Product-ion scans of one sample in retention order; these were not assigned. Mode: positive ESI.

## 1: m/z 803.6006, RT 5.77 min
219.1749=100
220.1782=82
221.1808=20
786.5321=29

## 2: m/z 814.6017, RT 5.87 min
184.0735=14
756.5519=100
814.6037=23

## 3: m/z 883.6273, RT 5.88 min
100.1134=6
184.0748=2
603.5353=3
604.5343=8
605.5413=8
606.5399=14
689.5511=5
720.4436=1
823.4951=1
823.5208=1
848.6182=1
866.5761=3
866.6310=1
883.6210=100

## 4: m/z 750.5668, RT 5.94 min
184.0731=37
565.5164=2
703.5735=34
750.5624=100

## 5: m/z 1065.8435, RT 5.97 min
184.0735=14
666.4799=14
703.5748=100
704.5718=9
725.5532=71
1065.8453=46

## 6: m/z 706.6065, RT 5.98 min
184.0734=100
185.0763=45
186.0776=37
187.0813=5
688.5678=4

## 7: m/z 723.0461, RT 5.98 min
264.2714=1
280.2680=2
462.7957=2
502.4980=6
503.4957=4
520.5087=6
521.5113=2
521.5287=1
682.4539=3
693.5104=8
703.5527=1
703.5969=1
704.5837=2
723.0504=100

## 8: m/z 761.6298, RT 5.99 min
184.0733=23
703.5737=100
761.6187=15

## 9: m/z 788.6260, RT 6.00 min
184.0734=19
603.5330=1
647.5016=8
730.5388=6
770.6108=1
780.5420=1
788.6232=100

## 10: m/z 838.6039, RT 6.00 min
184.0734=11
780.5516=100
838.6023=17

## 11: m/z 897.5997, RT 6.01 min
184.0734=17
703.5740=100
897.6015=18

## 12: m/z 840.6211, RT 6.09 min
184.0739=13
782.5668=100
840.6187=17

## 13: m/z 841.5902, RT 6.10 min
184.0739=11
782.5698=9
783.5720=100

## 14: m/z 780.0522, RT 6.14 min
184.0736=100
596.4717=7
720.4532=4

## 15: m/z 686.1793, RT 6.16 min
207.0314=4
223.0635=12
266.9993=7
281.0508=25
297.0824=12
299.0622=4
341.0175=4
355.0695=84
371.1012=59
373.0807=6
429.0880=15
669.1577=4
686.1807=100

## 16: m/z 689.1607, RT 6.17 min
223.0621=23
281.0503=27
282.0522=26
283.0505=32
355.0692=57
356.0694=96
357.0673=100
358.0667=86
371.0981=39
372.1017=69
373.0988=71
374.0992=75
432.0861=27
672.1471=23

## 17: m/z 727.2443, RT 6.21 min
59.0626=18
119.0849=19
184.0726=22
522.5115=7
543.4910=4
544.4857=5
544.5096=52
547.4055=5
586.4780=4
667.4677=7
668.4911=100
681.4659=17
682.4736=60
727.2543=13

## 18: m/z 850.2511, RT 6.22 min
223.0642=12
266.9998=10
281.0521=28
297.0833=14
341.0188=29
355.0701=100
371.1014=97
429.0888=55
445.1205=64
503.1075=20
519.1385=13
577.1254=10
815.2123=46
850.2466=81

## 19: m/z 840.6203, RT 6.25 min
184.0724=13
782.5662=100
840.6198=17

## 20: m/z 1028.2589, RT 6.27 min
116.9670=7
184.0729=6
195.0359=100
196.0396=11
833.5925=8
834.5599=9
834.6080=7
993.2829=4
1028.2499=48

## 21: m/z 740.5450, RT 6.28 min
184.0730=16
557.5095=4
599.5010=33
681.4998=5
740.5556=100

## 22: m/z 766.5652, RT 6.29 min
184.0736=23
185.0773=2
579.5349=3
580.5359=7
581.5424=21
623.5026=1
624.5012=3
625.5100=22
732.5475=16
733.5541=9
766.5665=100

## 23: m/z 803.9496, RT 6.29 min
184.0737=60
185.0770=5
782.5692=100
783.5718=98
784.5751=16

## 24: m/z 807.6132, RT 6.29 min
125.0001=6
184.0733=100
185.0762=39
804.9788=14

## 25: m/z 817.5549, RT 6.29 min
184.0727=34
185.0762=9
758.5641=10
759.5732=100
782.5660=8
783.5726=10
784.5750=9
785.5765=4
806.5699=20
807.5662=19
808.5793=17
809.5877=13
810.5844=6

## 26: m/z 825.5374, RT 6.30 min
184.0728=48
697.4240=14
767.5699=53
767.5930=19
782.5292=15
782.5609=15
806.5627=25
807.5530=20
807.5831=5
825.5377=100

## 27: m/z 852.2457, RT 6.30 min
281.0501=5
355.0674=21
356.0705=9
357.0683=14
371.1017=13
372.1027=6
373.0996=11
429.0900=5
431.0822=6
445.1200=6
446.1168=5
447.1197=8
817.2120=16
852.2474=100

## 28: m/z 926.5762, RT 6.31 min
184.0733=12
732.5503=100
866.5292=6
926.5818=13

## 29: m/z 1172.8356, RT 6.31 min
184.0714=9
758.5655=21
759.5741=7
780.5458=15
781.5547=10
782.5648=100
783.5662=12
784.5737=5
804.5441=19
804.5767=7
805.5496=19
806.5547=5
806.5815=6
1172.8462=24

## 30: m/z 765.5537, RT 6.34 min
184.0738=4
579.5320=15
580.5367=23
623.5010=8
624.5062=100

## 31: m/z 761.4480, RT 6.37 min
184.0733=100
185.0760=39
186.0776=28

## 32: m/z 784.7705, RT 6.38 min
184.0730=100
185.0760=45
186.0776=18
782.0516=8

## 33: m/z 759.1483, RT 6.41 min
86.0980=5
125.0004=11
184.0730=100
185.0755=15
756.1357=5
757.1296=4

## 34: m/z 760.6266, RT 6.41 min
125.0000=6
184.0727=100
185.0756=57
186.0774=31
758.1316=12

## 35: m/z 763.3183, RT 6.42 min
124.9994=10
184.0721=100
185.0769=66
186.0768=68
187.0813=22
188.0764=7
749.5968=4
758.5901=18
759.5524=4
759.5738=9
760.5876=10
761.5803=4

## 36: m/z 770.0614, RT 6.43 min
184.0726=40
579.5271=7
580.5364=73
581.5413=7
597.4829=11
598.4819=8
721.4683=14
722.4766=9
752.5485=6
758.5662=100
759.5714=67
760.5755=6
761.5760=5
770.0557=14

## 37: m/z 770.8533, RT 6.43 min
184.0729=100
579.5317=14
580.5330=15
581.5364=90
598.4853=4
722.4747=5
753.5506=8
758.5627=58
759.5675=38
760.5715=22

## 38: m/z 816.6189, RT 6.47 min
184.0737=14
758.5688=100
816.6147=19

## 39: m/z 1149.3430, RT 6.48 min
184.0735=7
758.5676=100
759.5707=10
780.5478=6
781.5530=6
782.5668=51
1149.3368=5

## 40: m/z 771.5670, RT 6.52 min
184.0726=29
185.0762=3
758.5676=36
759.5687=6
760.5734=2
771.5709=100

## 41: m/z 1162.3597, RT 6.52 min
184.0729=10
758.5671=100
759.5684=15
780.5444=5
781.5564=5
782.5670=38
783.5693=7
784.5821=40
785.5853=7
808.5807=31

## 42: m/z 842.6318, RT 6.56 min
184.0734=11
784.5825=100
842.6341=19

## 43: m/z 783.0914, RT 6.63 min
184.0734=100
780.5465=5

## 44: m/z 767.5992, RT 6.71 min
184.0731=100
185.0764=24
527.3278=5
626.5204=41
765.1114=6

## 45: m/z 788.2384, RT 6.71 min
184.0729=100
185.0759=26
186.0768=17
605.4781=5
729.4783=24
772.5831=41
773.5834=65
774.5908=39
784.5814=43
785.5865=67
786.5909=35

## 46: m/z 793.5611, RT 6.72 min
184.0737=100
185.0769=14
652.5359=5
735.5687=20
758.5675=5
759.5714=4
784.5831=78
785.5869=61

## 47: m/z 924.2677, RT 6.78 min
223.0634=8
266.9991=7
281.0510=19
297.0824=8
341.0179=25
355.0696=76
359.0286=5
371.1010=92
429.0879=77
445.1194=60
503.1062=13
519.1368=13
889.2303=46
924.2639=100

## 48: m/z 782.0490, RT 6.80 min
184.0736=94
185.0761=7
599.5010=6
723.4913=8
734.5678=9
735.5793=6
760.5833=72
761.5837=100
762.5870=38

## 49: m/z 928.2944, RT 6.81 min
355.0719=43
356.0682=38
357.0662=74
358.0660=23
371.1002=42
372.1008=34
373.1002=68
374.0982=24
429.0875=25
430.0887=28
431.0848=51
447.1182=43
734.5598=25
893.2225=100

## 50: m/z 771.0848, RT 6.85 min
184.0728=100
185.0764=17
186.0767=7
760.5795=28
761.5854=51
762.5835=69
763.5894=36
764.5942=9

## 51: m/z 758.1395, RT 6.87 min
184.0733=100

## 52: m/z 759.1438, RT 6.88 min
184.0733=100
185.0764=6

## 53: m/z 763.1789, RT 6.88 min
184.0735=100
185.0766=28
186.0774=12

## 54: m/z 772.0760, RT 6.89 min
184.0735=100
185.0766=10
599.4967=6
723.4942=7
724.4960=5
760.5814=57
761.5850=45
762.5891=4
766.5715=4
772.0771=13

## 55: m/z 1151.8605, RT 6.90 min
184.0727=12
723.4950=9
760.5857=100
761.5875=54
782.5676=97
783.5670=48
1151.8557=64

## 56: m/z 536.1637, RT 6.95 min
147.0656=11
149.0451=6
221.0841=7
281.0515=100
299.0618=16
326.9663=16
341.0176=13
415.0372=31
503.1077=39
519.1397=28
536.1659=54

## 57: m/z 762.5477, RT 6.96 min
184.0732=100
185.0762=39
186.0773=15
760.1386=5

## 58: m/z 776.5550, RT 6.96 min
184.0715=5
361.2706=7
387.2872=24
390.2740=10
416.2908=3
484.2736=1
510.2980=1
635.5358=19
748.5680=1
762.6070=1
776.5552=100

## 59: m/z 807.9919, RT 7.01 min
184.0732=51
185.0762=5
786.5991=92
787.6017=100
788.6042=19

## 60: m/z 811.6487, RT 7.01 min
124.9999=7
184.0724=100
185.0753=41
808.9955=18

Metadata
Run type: pooled QC
Method: positive mode
Data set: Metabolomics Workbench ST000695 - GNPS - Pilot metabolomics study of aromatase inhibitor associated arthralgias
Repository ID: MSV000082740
